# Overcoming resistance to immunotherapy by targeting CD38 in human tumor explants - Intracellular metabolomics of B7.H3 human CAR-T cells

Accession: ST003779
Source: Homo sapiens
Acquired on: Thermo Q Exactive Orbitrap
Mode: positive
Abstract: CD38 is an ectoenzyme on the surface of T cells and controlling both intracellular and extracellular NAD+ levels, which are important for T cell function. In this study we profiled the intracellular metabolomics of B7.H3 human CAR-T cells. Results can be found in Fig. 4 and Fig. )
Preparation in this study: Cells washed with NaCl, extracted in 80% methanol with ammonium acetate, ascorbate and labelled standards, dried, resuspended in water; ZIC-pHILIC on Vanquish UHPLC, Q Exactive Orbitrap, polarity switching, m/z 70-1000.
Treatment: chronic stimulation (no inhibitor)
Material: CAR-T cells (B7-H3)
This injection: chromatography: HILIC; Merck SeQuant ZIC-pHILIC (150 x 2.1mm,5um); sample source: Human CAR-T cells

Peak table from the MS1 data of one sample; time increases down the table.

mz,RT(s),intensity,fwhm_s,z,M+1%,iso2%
148.056,322,3.5e5,13,-,-,-
323.088,322,2.6e5,22,-,-,-
252.034,323,2.0e6,52,-,-,-
174.090,323,1.2e6,14,-,-,-
234.097,323,9.1e5,50,-,-,-
322.094,323,6.5e5,9,-,-,-
437.081,323,5.9e5,35,-,-,-
329.115,323,5.3e5,10,-,-,-
303.100,323,3.9e5,49,-,-,-
107.061,323,2.9e5,30,-,-,-
456.155,323,2.3e5,31,-,-,-
86.060,324,1.1e6,37,-,-,-
304.084,324,9.6e5,14,-,-,-
173.099,324,9.2e5,14,-,-,-
125.091,324,6.3e5,7,-,-,-
337.115,324,3.6e5,58,-,-,-
268.140,324,3.3e5,13,-,-,-
272.075,324,2.8e5,17,-,-,-
87.044,324,2.7e5,14,-,-,-
199.089,324,2.7e5,17,-,-,-
139.113,324,2.3e5,16,-,-,-
209.092,326,4.7e5,17,-,-,-
173.153,326,3.2e5,9,-,-,-
326.066,326,2.8e5,10,-,-,-
303.087,326,2.6e5,14,-,-,-
408.057,326,2.6e5,13,-,-,-
111.056,327,2.2e6,17,-,-,-
132.097,327,4.6e5,8,-,-,-
261.072,327,2.4e5,63,-,-,-
137.082,328,1.6e6,5,-,-,-
123.067,328,7.8e5,9,-,-,-
129.105,328,7.6e5,9,-,-,-
232.119,328,4.8e5,9,-,-,-
208.120,328,4.3e5,10,-,-,-
240.098,328,4.3e5,46,-,-,-
178.109,328,3.7e5,9,-,-,-
246.135,328,3.1e5,19,-,-,-
284.124,328,2.8e5,43,-,-,-
354.103,328,2.4e5,64,-,-,-
258.134,328,2.2e5,30,-,-,-
180.146,329,4.5e5,16,-,-,-
343.114,329,3.1e5,40,-,-,-
132.097,330,5.8e5,12,-,-,-
139.114,330,5.4e5,15,-,-,-
85.076,331,1.4e6,5,-,-,-
91.107,331,4.8e5,17,-,-,-
140.107,332,2.0e6,5,-,-,-
420.151,332,1.0e6,20,-,-,-
427.168,332,7.6e5,21,-,-,-
207.182,332,4.7e5,13,-,-,-
244.118,332,4.4e5,14,-,-,-
514.313,332,2.7e5,10,-,-,-
176.066,332,2.4e5,15,-,-,-
198.113,334,4.1e5,38,-,-,-
289.139,334,2.2e5,34,-,-,-
200.165,335,7.9e5,19,-,-,-
139.124,335,4.7e5,16,-,-,-
140.107,336,1.9e6,7,-,-,-
153.066,336,1.9e6,22,-,-,-
159.077,336,6.6e5,17,-,-,-
168.069,336,5.3e5,58,-,-,-
117.066,336,4.4e5,7,-,-,-
155.093,336,3.8e5,10,-,-,-
263.124,336,3.3e5,28,-,-,-
141.123,336,3.1e5,19,-,-,-
133.099,336,2.9e5,15,-,-,-
245.150,336,2.4e5,38,-,-,-
85.076,337,2.3e6,5,-,-,-
103.087,337,1.8e6,7,-,-,-
126.103,337,9.0e5,5,-,-,-
194.093,337,5.1e5,23,-,-,-
338.146,337,4.1e5,26,-,-,-
205.182,337,4.1e5,16,-,-,-
212.199,337,2.7e5,15,-,-,-
130.098,337,2.6e5,8,-,-,-
328.114,338,2.2e5,80,-,-,-
227.087,339,7.0e5,16,-,-,-
256.093,339,4.2e5,36,-,-,-
148.067,339,2.9e5,19,-,-,-
307.114,342,5.6e5,19,-,-,-
328.103,342,3.9e5,22,-,-,-
192.087,342,3.8e5,29,-,-,-
163.072,343,1.4e6,16,-,-,-
281.135,343,8.8e5,48,-,-,-
285.108,343,8.2e5,21,-,-,-
230.066,343,4.0e5,33,-,-,-
178.071,343,3.8e5,58,-,-,-
226.180,343,3.0e5,128,-,-,-
324.093,343,2.9e5,37,-,-,-
252.098,343,2.9e5,26,-,-,-
216.070,343,2.7e5,42,-,-,-
190.098,344,8.0e5,21,-,-,-
84.045,344,4.8e5,28,-,-,-
145.061,344,4.1e5,21,-,-,-
151.098,345,2.2e6,5,-,-,-
101.071,345,1.5e6,6,-,-,-
110.072,345,1.4e6,6,-,-,-
179.093,345,1.4e6,5,-,-,-
97.076,345,1.4e6,5,-,-,-
103.087,345,1.4e6,7,-,-,-
170.093,345,1.2e6,7,-,-,-
126.103,345,1.1e6,5,-,-,-
193.109,345,1.1e6,6,-,-,-
123.067,345,1.1e6,5,-,-,-
163.098,345,1.1e6,5,-,-,-
202.109,345,9.6e5,5,-,-,-
181.109,345,9.5e5,6,-,-,-
138.067,345,9.4e5,7,-,-,-
175.098,345,9.2e5,5,-,-,-
149.082,345,9.2e5,6,-,-,-
275.124,345,9.1e5,19,1,13,-
184.108,345,8.9e5,22,-,-,-
155.093,345,8.8e5,5,-,-,-
169.109,345,8.5e5,7,-,-,-
167.093,345,8.1e5,7,-,-,-
220.120,345,8.0e5,7,-,-,-
206.104,345,7.7e5,5,-,-,-
111.092,345,7.6e5,6,-,-,-
128.082,345,7.4e5,5,-,-,-
165.077,345,7.3e5,5,-,-,-
232.120,345,7.0e5,5,-,-,-
178.109,345,6.9e5,6,-,-,-
218.104,345,6.5e5,5,-,-,-
188.093,345,6.5e5,7,-,-,-
194.104,345,6.5e5,7,-,-,-
164.093,345,6.4e5,8,-,-,-
150.103,345,6.2e5,5,-,-,-
139.098,345,6.1e5,7,-,-,-
205.109,345,5.7e5,7,-,-,-
115.087,345,5.5e5,6,-,-,-
191.093,345,5.1e5,7,-,-,-
209.104,345,5.1e5,6,-,-,-
177.114,345,4.9e5,6,-,-,-
219.098,345,4.9e5,7,-,-,-
141.077,345,4.8e5,7,-,-,-
216.124,345,4.6e5,7,-,-,-
102.066,345,4.5e5,6,-,-,-
233.115,345,3.9e5,6,-,-,-
189.114,345,3.8e5,14,-,-,-
183.124,345,3.4e5,14,-,-,-
177.077,345,3.4e5,9,-,-,-
241.119,345,3.1e5,12,-,-,-
142.061,345,3.1e5,8,-,-,-
221.114,345,2.9e5,27,-,-,-
164.056,345,2.8e5,13,-,-,-
221.104,345,2.7e5,14,-,-,-
172.072,345,2.4e5,26,-,-,-
257.114,345,2.3e5,16,-,-,-
228.124,345,2.2e5,58,-,-,-
332.146,345,2.2e5,26,-,-,-
286.140,346,4.9e5,20,-,-,-
217.119,349,2.1e6,13,1,11,-
144.102,349,1.9e6,15,-,-,-
134.118,349,5.7e5,24,-,-,-
162.113,349,4.6e5,12,-,-,-
112.051,350,1.1e6,15,-,-,-
116.071,350,7.9e5,23,-,-,-
127.062,350,5.5e5,14,-,-,-
115.123,350,3.8e5,59,-,-,-
106.086,350,3.2e5,16,-,-,-
335.107,350,2.7e5,27,-,-,-
145.050,351,6.5e5,20,-,-,-
185.045,351,3.5e5,27,-,-,-
320.109,351,2.9e5,13,-,-,-
229.199,352,2.2e5,107,-,-,-
195.038,353,2.2e6,14,-,-,-
158.045,353,9.4e5,15,-,-,-
190.083,353,7.5e5,14,-,-,-
187.072,353,6.5e5,78,-,-,-
211.012,353,3.6e5,14,-,-,-
305.154,353,3.4e5,14,-,-,-
311.168,355,1.6e6,21,-,-,-
130.087,355,4.6e5,20,-,-,-
155.045,355,4.0e5,13,-,-,-
118.081,356,7.0e5,13,-,-,-
138.122,356,4.0e5,20,-,-,-
118.080,356,3.3e5,19,-,-,-
203.055,357,1.4e6,28,-,-,-
118.081,357,1.0e6,12,-,-,-
160.134,357,7.2e5,14,-,-,-
180.146,357,3.7e5,20,-,-,-
123.041,357,3.7e5,59,-,-,-
176.066,357,3.3e5,16,-,-,-
138.116,358,2.0e6,20,-,-,-
127.073,358,1.0e6,13,-,-,-
196.108,358,1.0e6,44,-,-,-
119.084,358,6.8e5,7,-,-,-
370.234,358,6.5e5,20,1,18,-
173.129,358,5.2e5,17,-,-,-
260.124,358,4.6e5,38,-,-,-
118.052,358,4.5e5,7,-,-,-
269.088,358,4.0e5,19,-,-,-
234.918,358,2.5e5,79,-,-,-
236.064,358,2.2e5,12,-,-,-
118.091,359,1.5e6,16,1,15,57
377.251,359,5.0e5,19,-,-,-
91.107,359,4.3e5,19,-,-,-
118.120,359,2.9e5,16,-,-,-
74.087,359,2.9e5,17,-,-,-
119.092,359,2.3e5,16,-,-,-
